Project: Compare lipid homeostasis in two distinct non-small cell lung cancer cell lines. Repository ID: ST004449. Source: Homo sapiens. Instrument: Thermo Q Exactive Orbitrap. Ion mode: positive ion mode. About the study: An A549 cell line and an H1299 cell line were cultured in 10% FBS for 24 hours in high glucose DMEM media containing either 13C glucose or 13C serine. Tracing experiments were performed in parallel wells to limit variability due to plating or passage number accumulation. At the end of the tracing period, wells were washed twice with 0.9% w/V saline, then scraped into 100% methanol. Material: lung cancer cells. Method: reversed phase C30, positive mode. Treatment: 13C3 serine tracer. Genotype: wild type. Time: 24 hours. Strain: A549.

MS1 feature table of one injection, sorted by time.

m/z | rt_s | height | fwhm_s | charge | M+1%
950.873 | 1322 | 2.8e5 | 20 | - | -
912.856 | 1322 | 2.0e5 | 33 | - | -
1057.967 | 1322 | 2.0e5 | 29 | - | -
908.791 | 1323 | 1.9e5 | 4 | - | -
809.491 | 1324 | 3.0e5 | 4 | - | -
441.297 | 1324 | 1.6e5 | 26 | - | -
1528.417 | 1325 | 3.7e5 | 9 | - | -
709.612 | 1325 | 1.8e5 | 33 | - | -
705.661 | 1326 | 1.9e5 | 26 | - | -
619.619 | 1326 | 1.8e5 | 8 | - | -
880.760 | 1326 | 1.4e5 | 3 | - | -
882.775 | 1327 | 2.7e5 | 5 | - | -
854.744 | 1327 | 1.8e5 | 5 | - | -
1041.975 | 1327 | 1.4e5 | 14 | - | -
1647.444 | 1327 | 2.2e5 | 5 | 1 | 127
1529.421 | 1328 | 2.6e5 | 9 | 1 | 70
905.698 | 1328 | 2.2e5 | 8 | - | -
548.928 | 1328 | 1.8e5 | 14 | - | -
447.347 | 1328 | 1.6e5 | 9 | - | -
672.640 | 1329 | 2.3e5 | 15 | - | -
913.867 | 1329 | 2.0e5 | 33 | - | -
1027.958 | 1329 | 1.8e5 | 9 | - | -
390.068 | 1330 | 1.8e5 | 22 | - | -
969.773 | 1330 | 1.7e5 | 5 | - | -
1202.135 | 1330 | 1.6e5 | 8 | - | -
344.227 | 1330 | 1.6e5 | 10 | - | -
577.949 | 1330 | 1.6e5 | 13 | - | -
1293.177 | 1330 | 1.5e5 | 7 | 1 | 124
643.577 | 1330 | 1.4e5 | 4 | - | -
1248.119 | 1331 | 2.5e5 | 16 | 1 | 88
279.159 | 1331 | 2.0e5 | 23 | - | -
1044.953 | 1331 | 2.0e5 | 14 | - | -
996.801 | 1331 | 1.6e5 | 4 | - | -
999.924 | 1331 | 1.5e5 | 40 | - | -
490.384 | 1331 | 1.5e5 | 22 | - | -
673.529 | 1332 | 1.9e5 | 44 | - | -
919.880 | 1332 | 1.7e5 | 15 | - | -
223.063 | 1332 | 1.6e5 | 6 | - | -
718.645 | 1332 | 1.4e5 | 56 | - | -
692.654 | 1332 | 1.4e5 | 7 | - | -
881.842 | 1333 | 2.3e5 | 6 | - | -
968.772 | 1333 | 1.9e5 | 4 | - | -
1032.945 | 1333 | 1.5e5 | 6 | - | -
548.426 | 1333 | 2.6e5 | 15 | - | -
447.347 | 1334 | 2.3e5 | 7 | - | -
695.643 | 1334 | 2.2e5 | 35 | - | -
712.720 | 1334 | 1.8e5 | 43 | - | -
443.183 | 1334 | 1.7e5 | 9 | - | -
941.854 | 1334 | 1.5e5 | 9 | - | -
430.389 | 1334 | 1.4e5 | 11 | - | -
401.324 | 1335 | 2.1e5 | 22 | - | -
715.633 | 1335 | 2.0e5 | 58 | - | -
724.728 | 1335 | 2.0e5 | 30 | - | -
251.185 | 1335 | 1.7e5 | 28 | - | -
408.310 | 1336 | 2.4e5 | 20 | - | -
757.698 | 1336 | 2.1e5 | 56 | - | -
797.687 | 1336 | 1.9e5 | 48 | - | -
1007.863 | 1336 | 1.7e5 | 9 | - | -
542.338 | 1336 | 1.6e5 | 15 | - | -
283.282 | 1336 | 1.5e5 | 64 | - | -
330.162 | 1336 | 1.5e5 | 20 | - | -
741.681 | 1337 | 1.8e5 | 11 | - | -
797.722 | 1337 | 1.8e5 | 23 | - | -
740.673 | 1337 | 1.7e5 | 12 | - | -
1052.977 | 1337 | 1.7e5 | 3 | - | -
1016.801 | 1338 | 2.2e5 | 9 | - | -
1721.465 | 1338 | 2.1e5 | 4 | 1 | 105
1042.819 | 1338 | 1.5e5 | 9 | - | -
851.621 | 1339 | 2.3e5 | 60 | - | -
273.097 | 1339 | 1.7e5 | 34 | - | -
755.741 | 1339 | 1.5e5 | 15 | - | -
635.992 | 1339 | 1.4e5 | 9 | - | -
645.629 | 1339 | 4.3e5 | 15 | - | -
794.722 | 1339 | 3.1e5 | 12 | - | -
1014.790 | 1339 | 2.2e5 | 13 | - | -
788.723 | 1339 | 1.9e5 | 20 | - | -
766.692 | 1340 | 3.9e5 | 7 | 1 | 43
988.773 | 1340 | 2.3e5 | 11 | 1 | 91
622.632 | 1340 | 2.2e5 | 39 | - | -
418.259 | 1340 | 1.4e5 | 23 | - | -
741.578 | 1341 | 2.1e5 | 57 | - | -
547.288 | 1341 | 2.0e5 | 38 | - | -
723.708 | 1341 | 1.8e5 | 14 | - | -
830.769 | 1341 | 1.7e5 | 8 | - | -
793.710 | 1343 | 2.4e5 | 14 | - | -
847.654 | 1345 | 1.7e5 | 37 | - | -
643.605 | 1345 | 1.7e5 | 19 | - | -
792.707 | 1345 | 3.8e5 | 11 | - | -
820.739 | 1345 | 3.7e5 | 14 | 1 | 41
651.640 | 1345 | 2.0e5 | 30 | - | -
782.723 | 1345 | 1.8e5 | 7 | - | -
763.703 | 1345 | 1.4e5 | 28 | - | -
846.754 | 1346 | 1.9e5 | 7 | - | -
1000.873 | 1346 | 1.8e5 | 39 | - | -
773.693 | 1346 | 1.4e5 | 16 | - | -
818.724 | 1347 | 2.5e5 | 22 | - | -
711.688 | 1347 | 1.6e5 | 19 | - | -
1027.961 | 1347 | 1.5e5 | 11 | - | -
976.976 | 1348 | 4.0e5 | 7 | 1 | 67
312.253 | 1348 | 1.9e5 | 59 | - | -
490.384 | 1348 | 1.7e5 | 9 | - | -
916.764 | 1348 | 1.5e5 | 8 | - | -
356.279 | 1348 | 1.5e5 | 8 | - | -
1024.976 | 1349 | 3.3e5 | 3 | - | -
919.880 | 1349 | 1.4e5 | 28 | - | -
1797.484 | 1350 | 2.3e5 | 4 | - | -
367.269 | 1350 | 1.5e5 | 49 | - | -
921.773 | 1351 | 3.2e5 | 11 | - | -
1008.951 | 1351 | 2.9e5 | 6 | 1 | 79
914.758 | 1351 | 2.5e5 | 11 | 1 | 71
816.718 | 1351 | 2.3e5 | 28 | - | -
695.643 | 1351 | 2.0e5 | 16 | - | -
942.786 | 1351 | 2.0e5 | 18 | - | -
1278.166 | 1351 | 1.9e5 | 10 | - | -
781.711 | 1351 | 1.4e5 | 11 | - | -
1111.826 | 1351 | 1.4e5 | 10 | - | -
1138.846 | 1352 | 1.7e5 | 8 | - | -
1176.108 | 1352 | 1.4e5 | 9 | - | -
1112.825 | 1352 | 1.7e5 | 6 | - | -
1110.823 | 1353 | 1.9e5 | 13 | - | -
452.243 | 1353 | 1.8e5 | 19 | - | -
920.770 | 1354 | 3.4e5 | 12 | - | -
808.738 | 1354 | 3.1e5 | 18 | - | -
948.801 | 1354 | 2.2e5 | 12 | 1 | 84
723.707 | 1354 | 1.4e5 | 9 | - | -
940.773 | 1355 | 2.1e5 | 18 | - | -
400.254 | 1355 | 2.1e5 | 44 | - | -
789.613 | 1355 | 2.0e5 | 33 | - | -
788.722 | 1355 | 1.8e5 | 9 | - | -
551.240 | 1355 | 1.7e5 | 29 | - | -
974.816 | 1355 | 1.4e5 | 9 | - | -
331.216 | 1355 | 1.4e5 | 20 | - | -
577.447 | 1356 | 2.3e5 | 74 | - | -
946.786 | 1356 | 1.9e5 | 13 | - | -
372.319 | 1356 | 1.9e5 | 22 | - | -
651.641 | 1356 | 1.9e5 | 30 | - | -
782.722 | 1356 | 1.7e5 | 5 | - | -
754.692 | 1356 | 1.5e5 | 5 | - | -
615.486 | 1356 | 1.4e5 | 16 | - | -
992.721 | 1357 | 2.2e5 | 5 | - | -
479.320 | 1357 | 1.7e5 | 9 | - | -
554.348 | 1357 | 1.5e5 | 35 | - | -
990.788 | 1358 | 2.1e5 | 16 | - | -
846.753 | 1358 | 1.7e5 | 9 | - | -
776.684 | 1358 | 1.5e5 | 15 | - | -
705.661 | 1358 | 1.5e5 | 39 | - | -
297.289 | 1358 | 1.4e5 | 13 | - | -
809.742 | 1358 | 2.1e5 | 14 | - | -
1026.955 | 1358 | 1.9e5 | 31 | - | -
609.592 | 1358 | 1.8e5 | 28 | - | -
1310.210 | 1358 | 1.7e5 | 8 | - | -
555.251 | 1358 | 1.6e5 | 28 | - | -
773.692 | 1358 | 1.5e5 | 7 | - | -
780.707 | 1359 | 2.7e5 | 15 | - | -
1870.498 | 1359 | 2.4e5 | 3 | - | -
443.183 | 1359 | 1.7e5 | 6 | - | -
1041.974 | 1360 | 1.9e5 | 9 | - | -
1064.829 | 1360 | 1.4e5 | 6 | - | -
1309.208 | 1361 | 2.8e5 | 7 | - | -
606.970 | 1361 | 1.5e5 | 19 | - | -
1070.850 | 1362 | 3.0e5 | 11 | 1 | 55
1871.504 | 1362 | 1.9e5 | 4 | - | -
1140.857 | 1362 | 1.5e5 | 9 | - | -
1042.820 | 1363 | 3.8e5 | 11 | 1 | 81
962.735 | 1363 | 2.2e5 | 45 | - | -
370.351 | 1363 | 1.7e5 | 64 | - | -
832.740 | 1363 | 1.4e5 | 6 | - | -
433.278 | 1364 | 1.7e5 | 19 | - | -
479.392 | 1364 | 1.5e5 | 9 | - | -
421.299 | 1364 | 1.4e5 | 6 | - | -
806.723 | 1364 | 3.5e5 | 22 | 1 | 46
674.591 | 1364 | 2.0e5 | 27 | - | -
797.721 | 1364 | 1.7e5 | 9 | - | -
877.685 | 1364 | 1.7e5 | 17 | - | -
1014.916 | 1366 | 3.0e5 | 7 | - | -
269.211 | 1366 | 1.8e5 | 100 | - | -
777.719 | 1367 | 1.8e5 | 15 | - | -
674.505 | 1367 | 1.8e5 | 81 | - | -
732.546 | 1367 | 1.7e5 | 29 | - | -
695.643 | 1368 | 3.0e5 | 20 | - | -
870.755 | 1368 | 1.9e5 | 9 | 1 | 81
1246.163 | 1369 | 2.5e5 | 16 | - | -
643.605 | 1369 | 1.6e5 | 12 | - | -
440.357 | 1369 | 1.4e5 | 21 | - | -
972.802 | 1370 | 2.0e5 | 5 | - | -
781.692 | 1370 | 1.6e5 | 13 | - | -
770.714 | 1371 | 2.2e5 | 15 | - | -
815.778 | 1371 | 1.9e5 | 9 | - | -
755.742 | 1371 | 1.8e5 | 15 | - | -
235.067 | 1371 | 1.8e5 | 12 | - | -
399.178 | 1371 | 1.7e5 | 28 | - | -
941.854 | 1371 | 1.6e5 | 42 | - | -
1027.960 | 1371 | 1.6e5 | 8 | - | -
994.809 | 1371 | 1.6e5 | 14 | - | -
408.310 | 1372 | 1.9e5 | 34 | - | -
709.612 | 1372 | 1.8e5 | 31 | - | -
830.770 | 1372 | 1.8e5 | 38 | - | -
651.667 | 1372 | 1.7e5 | 24 | - | -
1041.974 | 1372 | 1.6e5 | 12 | - | -
273.097 | 1372 | 1.5e5 | 17 | - | -
